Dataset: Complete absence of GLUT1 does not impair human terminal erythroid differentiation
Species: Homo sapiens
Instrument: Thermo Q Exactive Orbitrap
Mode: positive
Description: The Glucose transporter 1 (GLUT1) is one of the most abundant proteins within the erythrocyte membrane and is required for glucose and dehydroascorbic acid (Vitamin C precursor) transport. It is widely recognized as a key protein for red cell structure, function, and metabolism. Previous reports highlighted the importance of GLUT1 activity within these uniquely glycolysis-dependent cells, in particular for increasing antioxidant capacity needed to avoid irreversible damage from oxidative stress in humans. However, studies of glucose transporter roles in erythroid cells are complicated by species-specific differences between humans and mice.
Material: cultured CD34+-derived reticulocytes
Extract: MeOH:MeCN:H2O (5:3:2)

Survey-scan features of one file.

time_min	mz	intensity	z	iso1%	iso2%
1.73	307.1738	4.3e5	-	-	-
1.73	166.0499	3.9e5	-	-	-
1.73	313.2093	3.5e5	-	-	-
1.73	285.0844	3.4e5	-	-	-
1.73	608.3847	8.1e6	1	29	7
1.73	318.1959	6.9e6	2	31	-
1.73	326.7091	4.3e6	2	31	-
1.73	296.1828	3.1e6	2	29	-
1.73	613.3401	2.8e6	1	25	-
1.73	591.3582	2.0e6	1	28	-
1.73	335.2223	1.7e6	2	32	-
1.73	241.2035	1.6e6	2	29	-
1.73	263.1024	1.1e6	-	-	-
1.73	635.3843	9.3e5	1	34	-
1.73	329.1868	7.1e5	2	32	-
1.73	757.2512	4.9e5	-	-	-
1.73	757.2012	4.8e5	-	-	-
1.73	337.7000	4.5e5	-	-	-
1.73	688.4112	4.5e5	-	-	-
1.73	757.2999	4.2e5	-	-	-
1.73	688.5936	3.8e5	-	-	-
1.73	721.3333	3.8e5	-	-	-
1.73	721.3819	3.5e5	-	-	-
1.73	721.2395	3.4e5	-	-	-
1.74	340.2090	7.3e6	2	35	-
1.74	348.7222	6.7e6	2	32	-
1.74	652.4107	4.5e6	1	32	8
1.74	357.2354	3.8e6	2	34	-
1.74	696.4369	2.6e6	1	32	8
1.74	657.3662	1.5e6	-	-	-
1.74	701.3925	1.1e6	1	30	-
1.74	359.7131	5.7e5	2	31	-
1.74	351.1999	5.6e5	2	37	-
1.74	221.1383	4.9e5	-	-	-
1.74	679.4103	4.4e5	-	-	-
1.74	133.0860	4.4e5	-	-	-
1.74	177.1121	3.7e5	-	-	-
1.74	370.7353	6.7e6	2	33	-
1.74	392.7483	5.7e6	2	38	-
1.74	401.2617	5.3e6	2	38	-
1.74	362.2219	5.3e6	2	38	-
1.74	379.2486	4.8e6	2	38	-
1.74	384.2350	3.6e6	2	40	-
1.74	406.2482	2.4e6	2	37	-
1.74	740.4627	1.1e6	1	42	-
1.74	381.7262	6.6e5	-	-	-
1.74	784.4894	5.7e5	1	47	-
1.74	403.7393	5.6e5	2	38	-
1.74	745.4189	5.1e5	-	-	-
1.74	373.2130	4.1e5	-	-	-
1.74	789.4449	3.7e5	-	-	-
1.74	395.2262	3.6e5	2	33	-
1.75	423.2747	4.4e6	2	41	-
1.75	414.7614	3.6e6	2	39	-
1.75	445.2879	3.3e6	2	42	-
1.75	436.7746	2.3e6	2	43	-
1.75	467.3011	1.9e6	2	49	-
1.75	428.2613	1.4e6	-	-	-
1.75	458.7876	1.3e6	2	39	-
1.75	489.3141	8.9e5	-	-	-
1.75	450.2744	7.7e5	2	51	-
1.75	480.8009	6.6e5	-	-	-
1.75	425.7523	5.4e5	-	-	-
1.75	472.2874	4.0e5	-	-	-
1.75	447.7656	3.9e5	2	46	-
1.76	511.3273	4.9e5	-	-	-
1.76	113.0965	5.8e5	-	-	-
1.76	250.0644	3.9e5	-	-	-
1.77	73.0656	5.2e5	-	-	-
1.77	186.1488	4.4e5	-	-	-
1.77	218.2114	3.3e5	-	-	-
1.78	342.2636	1.5e6	1	19	-
1.78	355.0630	1.0e6	1	21	-
1.78	361.1390	1.0e6	1	19	-
1.79	212.0915	4.7e5	-	-	-
1.79	352.2478	4.6e5	-	-	-
1.79	247.1073	4.4e7	1	15	1
1.79	269.0892	1.1e7	1	14	1
1.79	201.1020	1.1e7	1	12	-
1.79	188.0704	7.3e6	1	12	-
1.79	229.0970	6.2e6	1	14	1
1.79	205.0970	5.1e6	1	11	-
1.79	159.0916	4.7e6	1	10	-
1.79	309.1263	3.9e6	1	17	5
1.79	130.0652	3.8e6	1	10	-
1.79	515.1896	1.8e6	1	29	-
1.79	353.1161	1.6e6	1	18	-
1.79	493.2075	1.4e6	-	-	-
1.79	83.0611	1.3e6	-	-	-
1.79	285.0632	1.2e6	1	14	7
1.79	89.5074	9.4e5	-	-	-
1.79	187.0864	7.0e5	-	-	-
1.79	132.0808	5.7e5	-	-	-
1.79	146.0599	4.7e5	-	-	-
1.79	118.0654	4.4e5	-	-	-
1.79	291.0711	4.1e5	1	17	-
1.79	170.0599	4.1e5	-	-	-
1.79	172.1331	4.1e5	-	-	-
1.79	537.1715	3.3e5	-	-	-
1.80	118.0865	7.1e5	1	4	-
1.81	273.1668	6.5e5	-	-	-
1.81	251.1850	4.7e5	-	-	-
1.81	182.0811	4.1e5	-	-	-
1.81	137.1324	5.6e5	1	11	-
1.82	115.0756	4.9e6	1	6	-
1.82	97.0653	7.5e5	-	-	-
1.82	198.1487	7.2e5	-	-	-
1.82	238.1411	4.4e5	-	-	-
1.82	69.0708	4.1e5	-	-	-
1.83	110.0204	1.5e6	-	-	-
1.83	188.2007	1.3e6	1	12	-
1.83	99.5127	1.0e6	-	-	-
1.83	98.5125	8.1e5	-	-	-
1.83	100.5104	4.0e5	-	-	-
1.83	149.0448	8.2e6	1	4	6
1.83	190.0711	3.0e6	1	6	7
1.83	246.2425	1.8e6	1	16	-
1.83	114.0737	1.1e6	-	-	-
1.83	167.0553	9.9e5	-	-	-
1.83	150.0444	8.2e5	-	-	-
1.83	154.9901	6.3e5	1	5	-
1.83	115.9644	5.8e5	-	-	-
1.83	177.0396	4.7e5	-	-	-
1.83	151.0241	4.3e5	-	-	-
1.83	315.1334	4.2e5	-	-	-
1.84	111.0205	3.0e6	-	-	-
1.84	112.0183	1.2e6	-	-	-
1.85	90.5076	7.4e5	-	-	-
1.85	384.2922	4.7e5	1	27	-
1.85	309.2266	3.4e5	1	13	-
1.86	109.1015	1.0e7	1	9	-
1.86	615.1790	7.1e6	1	38	8
1.86	139.9878	1.3e6	-	-	-
1.86	127.1118	1.1e6	1	9	-
1.86	163.1327	5.7e5	-	-	-
1.86	141.9833	5.1e5	1	5	13
1.86	156.9906	4.5e5	-	-	-
1.86	146.0600	3.9e5	-	-	-
1.86	185.1145	3.7e5	-	-	-
1.86	212.1643	3.7e5	-	-	-
1.89	160.0426	7.9e5	-	-	-
1.89	335.1054	5.4e5	1	17	8
1.89	176.0705	3.9e5	-	-	-
1.89	216.1956	3.7e5	-	-	-
1.90	274.2735	6.5e6	1	17	-
1.90	200.1643	1.0e6	1	11	-
1.90	222.1462	5.2e5	1	12	-
1.90	462.3570	4.1e5	1	31	-
1.90	226.1799	2.8e6	1	13	-
1.90	244.1905	1.0e6	1	14	-
1.90	266.1723	9.0e5	1	12	-
1.91	427.2661	6.1e5	1	22	-
1.93	200.2370	3.2e6	1	13	-
1.93	288.2892	3.6e5	1	17	-
1.93	214.2526	1.1e7	1	15	1
1.93	186.1307	1.3e6	1	9	-
1.93	230.2476	9.5e5	1	15	-
1.94	343.2950	2.7e6	1	21	-
1.94	236.1618	6.1e5	1	13	-
1.94	365.2770	5.9e5	1	20	-
1.94	240.2318	4.2e5	-	-	-
1.95	352.2242	4.2e5	-	-	-
1.95	166.0862	1.5e6	1	9	-
1.96	331.2474	5.5e5	1	19	-
1.96	295.2264	5.3e5	1	19	-
1.96	353.2291	5.2e5	1	20	-
1.97	219.1013	4.4e5	-	-	-
1.97	301.1825	4.1e5	-	-	-
1.97	427.2660	3.5e5	1	23	-
1.98	300.2892	4.6e5	1	19	-
1.99	228.2682	3.9e6	1	16	1
1.99	378.2397	1.2e6	-	-	-
1.99	136.0214	5.9e5	-	-	-
1.99	211.1326	3.8e5	1	14	-
1.99	242.2837	4.9e6	1	17	1
1.99	258.2787	1.4e6	1	17	-
1.99	304.2992	1.2e6	1	23	-
2.00	228.1955	6.7e6	1	14	1
2.00	250.1773	2.5e6	1	14	-
2.00	193.1585	7.3e5	1	14	-
2.00	211.1690	6.9e5	1	13	-
2.00	175.1479	4.4e5	1	15	-
2.01	616.1755	1.1e6	1	41	8
2.01	424.3412	6.7e5	1	25	-
2.01	327.3363	3.3e5	1	22	-
2.01	223.0632	1.3e7	1	2	10
2.01	224.0624	1.6e6	1	9	7
2.01	213.1458	8.0e5	1	10	-
2.01	703.5734	7.5e5	1	43	-
2.01	298.3463	4.7e5	1	19	-
2.01	248.0585	4.2e5	-	-	-
2.02	330.3360	2.1e6	1	21	-
2.02	281.2946	1.1e6	1	19	-
2.02	328.2112	4.9e5	1	20	-
2.02	184.0732	3.5e5	-	-	-
2.03	353.2292	1.1e6	1	20	-
2.03	277.1794	7.7e5	1	17	-
2.03	331.2473	3.4e5	1	23	-
2.03	341.1953	5.8e6	1	21	3
2.03	285.1326	4.0e6	1	16	2
